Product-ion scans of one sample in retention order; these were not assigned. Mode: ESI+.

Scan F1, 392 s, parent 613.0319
over 50%	307.0207
20 to 50%	219.9887
5 to 20%	203.0273 261.0152
up to 5%	229.0433 263.0309

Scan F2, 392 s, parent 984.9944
over 50%	350.9847
5 to 20%	306.9946 329.0049 372.9668 678.9799

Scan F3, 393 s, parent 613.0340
over 50%	307.0206
20 to 50%	219.9887
5 to 20%	203.0273 261.0152
up to 5%	229.0432

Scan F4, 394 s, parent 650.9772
over 50%	318.9883 344.9677 362.9781
5 to 20%	258.9844 276.9956 300.9772 307.0206 336.9987 380.9905 650.9767
up to 5%	91.8680 219.9888 261.0155 263.0308 291.9777 385.9940

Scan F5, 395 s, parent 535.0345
over 50%	188.0740 302.9883
20 to 50%	301.9804 348.9765 535.0361
5 to 20%	142.0686 144.0841 183.9514 259.9705 293.9580 347.9687
up to 5%	201.9622 277.9823 278.9886 294.9435 302.9511 313.9828 319.9904

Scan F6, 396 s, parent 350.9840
over 50%	350.9845
20 to 50%	306.9946
5 to 20%	348.9892
up to 5%	78.9591 146.0267 178.0318 198.0582 235.0937 263.0063 279.9859 293.1372 304.9998 323.0097 343.9850

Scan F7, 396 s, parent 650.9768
over 50%	318.9880 344.9678 362.9782
5 to 20%	258.9851 276.9953 295.0043 300.9775 307.0208 336.9991 380.9895
up to 5%	261.0168 263.0305 282.0594 303.0137 365.7859 385.9961 528.2521 543.6018

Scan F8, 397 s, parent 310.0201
over 50%	310.0197
20 to 50%	222.9874 264.0139
5 to 20%	204.0308 206.0263 221.9840
up to 5%	86.9899 88.9858 105.0005 143.9742 203.0274 205.0220 220.9912 230.0463 232.0424 262.0186 263.0111 266.0288

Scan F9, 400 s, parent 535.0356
over 50%	188.0739 302.9885
20 to 50%	301.9807 348.9765 535.0349
5 to 20%	142.0687 144.0840 201.9617 278.9882 293.9585 319.9908 347.9683
up to 5%	119.0162 123.0417 183.9511 260.9776 277.9796 313.9789

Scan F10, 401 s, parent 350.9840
over 50%	350.9845
20 to 50%	306.9945
5 to 20%	293.1354 348.9893
up to 5%	78.9593 90.9766 91.8667 123.0417 138.0290 147.0804 198.0581 233.1150 235.0932 263.0065 277.1422 304.9980 307.0296 317.1645

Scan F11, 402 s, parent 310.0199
over 50%	310.0195
20 to 50%	222.9874 264.0140
5 to 20%	204.0309 205.0224 206.0260 221.9839
up to 5%	86.9899 88.9856 106.9957 143.9733 178.0313 203.0265 220.9916 230.0446 232.0425 263.0107 266.0296

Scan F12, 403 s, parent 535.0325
over 50%	188.0739 302.9884 348.9764
20 to 50%	301.9809 535.0355
5 to 20%	142.0686 144.0841 183.9509 293.9577 319.9916 347.9684
up to 5%	201.9619 259.9722 260.9766 276.9301 278.9881 294.9427 311.9691

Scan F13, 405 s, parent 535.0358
over 50%	188.0740 302.9886 348.9763
20 to 50%	293.9578 301.9810 535.0339
5 to 20%	142.0684 144.0842 183.9516 319.9914 347.9681
up to 5%	201.9621 259.9700 276.9319 277.9816 278.9882 294.9417 313.9797

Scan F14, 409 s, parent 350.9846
over 50%	198.0582 350.9851
20 to 50%	186.0582 293.1358 306.9945
5 to 20%	123.0415 147.0798 168.0473 180.0479 190.0322 232.0470 348.9895
up to 5%	90.9767 179.0681 233.1143 237.1096 263.0059 291.1555

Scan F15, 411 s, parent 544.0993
over 50%	180.0066 544.0979
20 to 50%	278.0428
5 to 20%	162.9796 232.0379 250.0478 293.0321 293.9890 317.0381 356.9742 524.0989
up to 5%	113.0603 207.0252 227.0801 297.7692 383.4192

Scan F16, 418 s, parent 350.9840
over 50%	198.0582 350.9852
20 to 50%	186.0583 293.1361 306.9949
5 to 20%	90.9767 123.0415 164.0081 168.0477 179.0677 180.0476 190.0320 193.0834 232.0457 235.0938 237.1104
up to 5%	291.1565 348.9925

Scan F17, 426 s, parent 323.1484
over 50%	323.1471
20 to 50%	207.0309 265.1050
5 to 20%	123.0417 177.0882 193.0840 206.0270 209.0786 235.0612 235.1307 249.1088
up to 5%	231.9667 234.0591 237.1097

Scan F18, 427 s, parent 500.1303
over 50%	190.0321 365.0989 500.1338
20 to 50%	212.0740
5 to 20%	81.0701 113.0419 159.0472 161.0713 186.0587 188.0744 200.0737 207.0586 294.0832 295.0570 313.0074 383.1054
up to 5%	79.0545 173.0708

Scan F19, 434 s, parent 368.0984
over 50%	368.0986
5 to 20%	200.0740 201.0773 202.0687 203.0726 212.0741 213.0773 214.0688 215.0726 249.0605
up to 5%	182.0634 183.0671 184.0588 190.0326 191.0353 192.0266 193.0313 248.0574

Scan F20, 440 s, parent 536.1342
over 50%	276.0723
20 to 50%	396.0933 490.1443
5 to 20%	188.0737 229.0470 258.0622 536.1355
up to 5%	85.0288 96.9168 97.0650 140.0684 146.1135 183.0590 259.7619 302.9842 368.2849 394.3243 514.8848

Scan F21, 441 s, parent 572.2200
over 50%	142.9482 572.2212
20 to 50%	124.9377 328.0176
5 to 20%	226.0688 310.0068 452.2642 470.2737
up to 5%	91.8673 140.0684 208.0585 506.7944

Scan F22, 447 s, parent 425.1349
over 50%	425.1371
20 to 50%	123.0419 237.1100
5 to 20%	90.9767 121.0625 137.0577 179.0679 181.0834 193.0833 195.0997 220.9344 288.9221 295.1521
up to 5%	123.0810 177.0894 235.1297 264.0146 351.1752

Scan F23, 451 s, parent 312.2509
over 50%	144.0631
20 to 50%	267.2169
5 to 20%	143.0552 268.2247 312.2510
up to 5%	96.0420 112.0368 220.2036

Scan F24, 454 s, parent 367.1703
over 50%	123.0417 137.0572 237.1098 367.1719
20 to 50%	179.0676
5 to 20%	88.8783 121.0622 123.0805 181.0835 193.0833 195.0989 199.9693 235.1305 251.1243 293.1361 309.1306 309.1658 359.3777

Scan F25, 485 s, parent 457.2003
over 50%	123.0416 137.0574
20 to 50%	121.0626 197.0788
5 to 20%	79.0816 113.0593 121.0261 123.0808 164.8345 165.0518 179.0678 181.0836 192.8793 193.0836 237.1090 244.8896 327.1418 364.4131

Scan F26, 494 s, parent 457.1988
over 50%	123.0416 137.0573
20 to 50%	121.0625 197.0775 411.9333
5 to 20%	164.0806 165.0512 179.0683 181.0841 193.0833 195.0991 223.0945 237.1095 253.1041 267.1200 327.1407 412.9380 457.1970

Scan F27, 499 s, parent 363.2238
over 50%	363.2233
20 to 50%	90.9767 155.0427 158.9644 346.1991
5 to 20%	226.9508
up to 5%	91.8651 100.9905 120.9097 123.0412 138.0155 295.1132 299.8187 305.2095

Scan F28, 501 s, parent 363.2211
over 50%	90.9767 158.9642 363.2238
20 to 50%	155.0425
5 to 20%	123.0420 198.0584 210.0582 226.9520 346.1987
up to 5%	99.0441 138.0157 190.0314 292.1731

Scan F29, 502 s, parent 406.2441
over 50%	304.9669
5 to 20%	258.9996 288.0060 303.9734 360.0106 362.0235
up to 5%	75.0061 286.0105 302.9705

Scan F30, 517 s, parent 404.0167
over 50%	302.9715
20 to 50%	404.0182
5 to 20%	286.0100 358.0139 360.0298
up to 5%	99.0448 178.0320 326.0421

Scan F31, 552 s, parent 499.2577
over 50%	147.0804
20 to 50%	123.0416
5 to 20%	90.9768 111.0806 137.0573 153.0909 158.9641 179.0691 181.0835 195.0995 197.0780 226.9513 237.1102 369.1880
up to 5%	91.0543 223.0944 311.1469 335.1856

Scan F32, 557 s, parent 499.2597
over 50%	147.0805
5 to 20%	90.9767 111.0801 123.0417 158.9642 181.0836 226.9518 237.1100
up to 5%	81.0335 91.0542 137.0574 153.0909 179.0685 195.0991 197.0781 251.1241 295.1505 311.1465

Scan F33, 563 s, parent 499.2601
over 50%	147.0805
5 to 20%	90.9768 111.0804 123.0417 158.9642 226.9515
up to 5%	79.0544 91.0544 109.0648 137.0572 153.0912 171.1017 181.0838 193.0837 195.0992 197.0784 237.1094 253.1048

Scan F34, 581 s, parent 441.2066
over 50%	123.0416
20 to 50%	137.0575 237.1096 311.1482 441.2091
5 to 20%	90.9767 121.0625 179.0679 179.1066 181.0837 193.0832 195.0989 197.0780 235.1297 251.1249 253.1045 293.1362 367.1702

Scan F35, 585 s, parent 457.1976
over 50%	123.0417 137.0573
20 to 50%	121.0624
5 to 20%	164.0814 165.0517 179.0680 181.0842 193.0835 195.0996 197.0790 209.0780 237.1098 251.1254 253.1045 267.1211 327.1410 327.1779 449.4474

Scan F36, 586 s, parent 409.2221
over 50%	237.1099 409.2220
20 to 50%	123.0415 179.0682 351.1779
5 to 20%	97.0649 123.0801 137.0572 177.0882 179.1045 181.0835 193.0834 195.0986 223.0934 251.1264 291.1562 295.1521 349.1990

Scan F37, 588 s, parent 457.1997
over 50%	123.0416 137.0573
20 to 50%	121.0626
5 to 20%	165.0523 179.0679 179.1045 181.0830 193.0826 195.0989 197.0780 211.0940 223.0958 235.1291 237.1109 251.1252 253.1047 267.1200 327.1421

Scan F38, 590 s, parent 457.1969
over 50%	123.0417 137.0573
20 to 50%	121.0621 197.0781
5 to 20%	153.0523 165.0525 179.0677 181.0840 193.0833 195.0998 196.0715 211.0954 237.1092 253.1046 267.1192 295.1502 327.1420 457.1992

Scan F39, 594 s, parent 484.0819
over 50%	190.0320 484.0819
20 to 50%	279.0620 367.0571
5 to 20%	96.0807 224.0197 233.0741 248.0064 280.0450 306.0496 379.0567 394.0680
up to 5%	160.0248 191.0399 222.0037 245.0749 261.0692 395.0518

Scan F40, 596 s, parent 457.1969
over 50%	123.0416 137.0572
20 to 50%	121.0624 197.0792
5 to 20%	163.0721 164.0807 165.0520 179.0678 181.0833 193.0835 195.0995 211.0944 237.1108 253.1051 253.1423 267.1212 295.1515 327.1412

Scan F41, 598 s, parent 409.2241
over 50%	237.1095 409.2218
20 to 50%	123.0414 179.0677
5 to 20%	123.0797 137.0571 179.1041 181.0831 193.0838 195.0990 221.1153 223.0940 251.1249 277.1409 291.1576 295.1523 335.1845 351.1780

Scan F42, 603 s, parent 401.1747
over 50%	123.0417 312.2982
20 to 50%	137.0572 197.0786 211.0949 311.2935
5 to 20%	95.0855 121.0624 139.0738 179.0681 181.0836 193.0835 195.0993 237.1098 253.1411 271.1154 327.1407 401.1763

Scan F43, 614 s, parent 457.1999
over 50%	123.0417 137.0573
20 to 50%	121.0625 197.0779
5 to 20%	163.0728 165.0519 179.0684 181.0834 184.8889 193.0834 195.0997 211.0949 237.1097 253.1043 255.1202 267.1206 295.1504 327.1410

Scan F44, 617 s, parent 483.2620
over 50%	123.0417 237.1102 483.2573
20 to 50%	121.0623 137.0575 179.0679 181.0835 193.0834 195.0995 295.1519
5 to 20%	151.0731 165.0522 177.0885 223.0946 235.1312 251.1260 311.1455 353.1940

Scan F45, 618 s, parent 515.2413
over 50%	123.0416
20 to 50%	137.0576 197.0785 237.1093
5 to 20%	121.0625 165.0521 179.0674 181.0835 193.0832 195.0994 211.0940 251.1261 253.1051 293.1357 309.1668 311.1480 325.1609 385.1860

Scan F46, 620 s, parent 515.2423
over 50%	123.0416
20 to 50%	137.0573 181.0834 197.0778 237.1098
5 to 20%	121.0624 165.0522 175.0338 179.0682 195.0988 209.0782 223.0936 251.1261 253.1045 311.1465 325.1621 385.1827 515.2449

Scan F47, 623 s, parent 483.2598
over 50%	123.0416 237.1095 483.2569
20 to 50%	137.0571 181.0835 195.0992 223.0940 251.1249 295.1519
5 to 20%	121.0624 123.0801 163.0730 179.0678 193.0836 209.0782 221.1151 235.1305 311.1457

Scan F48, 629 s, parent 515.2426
over 50%	123.0416
20 to 50%	137.0572 181.0836 197.0780 237.1096 515.2503
5 to 20%	121.0624 165.0522 175.0344 177.0881 179.0681 193.0829 195.0989 251.1252 253.1064 311.1462 325.1637 385.1825

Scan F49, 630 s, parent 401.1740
over 50%	123.0416 137.0572
20 to 50%	197.0788 271.1158 401.1700
5 to 20%	97.0647 121.0625 125.0210 165.0527 179.0677 181.0838 193.0835 211.0944 213.1109 237.1098 253.1055 253.1410 327.1408

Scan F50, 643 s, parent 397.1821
over 50%	209.0784 237.1098 397.1807
20 to 50%	123.0416 193.0834 267.1207
5 to 20%	121.0620 123.0800 137.0576 177.0880 179.0671 181.0838 207.0998 211.0936 221.1131 249.1083 265.1030 323.1451

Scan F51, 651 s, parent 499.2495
over 50%	123.0416 237.1098 499.2473
20 to 50%	90.9767 137.0570 158.9642 179.0680 181.0837 193.0835 195.0995 226.9518 311.1458
5 to 20%	123.0804 197.0781 235.1306 251.1260 295.1515 309.1666

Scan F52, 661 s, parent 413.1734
over 50%	123.0416 209.0786 413.1702
20 to 50%	137.0572 223.0941 283.1150
5 to 20%	121.0622 123.0806 179.0679 181.0835 193.0831 197.0783 225.0735 237.1099 251.0884 253.1039 265.1041 325.1629

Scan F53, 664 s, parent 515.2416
over 50%	123.0416
20 to 50%	137.0572 181.0842 197.0776 237.1098 515.2473
5 to 20%	121.0627 175.0345 177.0891 179.0677 193.0840 195.0992 211.0936 251.1258 253.1045 311.1465 325.1619 385.1837

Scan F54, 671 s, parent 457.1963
over 50%	123.0416 137.0574
20 to 50%	181.0835 197.0778
5 to 20%	121.0626 123.0805 125.0211 179.0674 193.0830 195.0997 209.0785 237.1099 251.1251 253.1047 267.1209 295.1515 327.1409 369.1913

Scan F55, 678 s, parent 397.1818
over 50%	123.0416 209.0785 237.1098 397.1804
20 to 50%	137.0576 193.0835 267.1194
5 to 20%	121.0617 123.0799 177.0878 179.0678 181.0829 195.0981 207.0988 223.0925 253.1031 323.1443 365.1551

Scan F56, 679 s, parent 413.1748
over 50%	123.0417 209.0785 223.0945
20 to 50%	137.0573 283.1155 413.1692
5 to 20%	121.0628 123.0808 125.0209 163.0732 179.0687 181.0833 193.0828 197.0784 237.1098 251.0893 253.1056 267.1205

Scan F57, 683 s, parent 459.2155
over 50%	123.0415
20 to 50%	137.0573 197.0782 237.1099 459.2166
5 to 20%	123.0801 179.0677 181.0838 183.0625 193.0836 195.0990 211.0940 251.1251 255.1198 271.1152 311.1460 329.1582 385.1824

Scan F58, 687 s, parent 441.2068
over 50%	123.0415
20 to 50%	137.0572 197.0783 237.1100 251.1253 311.1464
5 to 20%	121.0622 177.0889 179.0676 181.0837 193.0836 195.0983 209.0788 223.0936 235.1304 253.1039 293.1358 295.1515

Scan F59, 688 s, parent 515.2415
over 50%	123.0417
20 to 50%	137.0573 181.0837 197.0781 237.1091
5 to 20%	121.0625 175.0343 179.0679 193.0832 195.0990 209.0781 211.0944 239.0893 251.1257 253.1048 311.1449 325.1613 385.1832

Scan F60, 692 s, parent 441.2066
over 50%	123.0416
20 to 50%	137.0572 193.0835 237.1098 251.1253 311.1451 441.2008
5 to 20%	121.0621 165.0520 177.0887 179.0683 181.0834 195.0989 197.0783 209.0790 235.1310 253.1057 269.1359

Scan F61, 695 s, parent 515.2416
over 50%	123.0416
20 to 50%	137.0570 181.0840 197.0781 237.1096 515.2365
5 to 20%	121.0622 175.0337 177.0880 179.0676 193.0840 195.0981 211.0945 251.1260 253.1044 295.1507 311.1466 325.1631

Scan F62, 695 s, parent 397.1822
over 50%	123.0416 209.0785 397.1808
20 to 50%	137.0574 193.0834 237.1099 267.1205
5 to 20%	97.0646 121.0620 179.0673 181.0828 195.0988 207.0987 223.0934 235.0925 253.1044 323.1456
up to 5%	177.0880

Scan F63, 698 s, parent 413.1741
over 50%	123.0416 209.0785
20 to 50%	137.0573 223.0947 283.1148
5 to 20%	121.0624 123.0804 125.0212 179.0689 181.0842 197.0785 225.0740 237.1097 251.0892 253.1048 265.1057 325.1626 339.1402

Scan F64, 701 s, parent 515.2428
over 50%	123.0417 137.0573
20 to 50%	179.0677 181.0843 195.0992 197.0787 237.1096
5 to 20%	121.0621 165.0523 175.0343 193.0843 211.0944 223.0934 235.1308 251.1261 253.1046 325.1630 385.1836

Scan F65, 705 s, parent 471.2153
over 50%	123.0417 209.0786 471.2173
20 to 50%	137.0576 181.0836 193.0838 197.0783 237.1102 283.1172
5 to 20%	121.0623 179.0681 207.1000 251.1257 267.1208 281.1360 311.1469 323.1450 341.1560

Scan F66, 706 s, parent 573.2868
over 50%	123.0417
20 to 50%	137.0573 181.0832 195.0992 197.0787 237.1108 573.2889
5 to 20%	179.0681 193.0828 200.9518 211.0952 251.1264 253.1420 269.1347 295.1525 309.1680 311.1492 325.1584

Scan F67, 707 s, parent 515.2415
over 50%	123.0417
20 to 50%	137.0575 181.0833 197.0788 237.1100 515.2491
5 to 20%	175.0344 177.0889 179.0680 193.0835 195.0988 211.0939 251.1255 253.1414 255.1197 293.1379 311.1457 385.1837

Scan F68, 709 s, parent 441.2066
over 50%	123.0417
20 to 50%	137.0572 179.0683 193.0835 237.1098 251.1252 311.1456
5 to 20%	121.0623 177.0884 181.0837 195.0998 197.0793 209.0787 211.0947 235.1315 253.1044 293.1375 367.1718

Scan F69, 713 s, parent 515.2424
over 50%	123.0417
20 to 50%	137.0574 181.0831 197.0786 237.1099
5 to 20%	121.0622 175.0343 179.0677 193.0837 195.0992 209.0780 211.0941 251.1261 253.1047 253.1421 293.1362 311.1461 325.1625

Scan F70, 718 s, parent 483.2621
over 50%	123.0417 237.1100 483.2575
20 to 50%	137.0573 193.0839 195.0993 251.1249 295.1513
5 to 20%	121.0623 177.0888 179.0681 179.1044 181.0837 209.0785 223.0942 235.1308 293.1364 311.1463

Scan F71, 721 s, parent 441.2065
over 50%	123.0416 237.1098
20 to 50%	137.0573 179.0679 193.0834 251.1252 311.1470 441.2000
5 to 20%	121.0624 181.0839 195.0994 197.0780 209.0787 211.0945 235.1309 253.1050 293.1356 367.1727

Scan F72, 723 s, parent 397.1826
over 50%	209.0786 397.1807
20 to 50%	123.0417 137.0574 193.0837 237.1098 267.1199
5 to 20%	121.0619 177.0880 179.0669 181.0833 195.0985 207.0993 223.0930 239.0877 265.1042 323.1452 365.1572

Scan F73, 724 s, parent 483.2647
over 50%	123.0416 237.1101 295.1523 483.2577
20 to 50%	137.0574 179.0683 181.0834 193.0834 195.0993
5 to 20%	121.0625 177.0885 197.0787 223.0938 235.1307 251.1261 253.1049 311.1458 353.1942

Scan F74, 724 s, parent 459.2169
over 50%	123.0418
20 to 50%	137.0574 197.0786 237.1098 459.2167
5 to 20%	121.0624 179.0678 181.0836 193.0834 195.0993 211.0941 251.1259 255.1201 269.1365 271.1161 311.1470 329.1573 385.1845

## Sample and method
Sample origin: Escherichia coli
Mass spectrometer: Q Exactive
Preparation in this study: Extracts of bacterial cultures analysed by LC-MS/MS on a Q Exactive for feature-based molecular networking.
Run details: strain: Nissle
Data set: LC-MS viewer Example Data E. coli Nissel
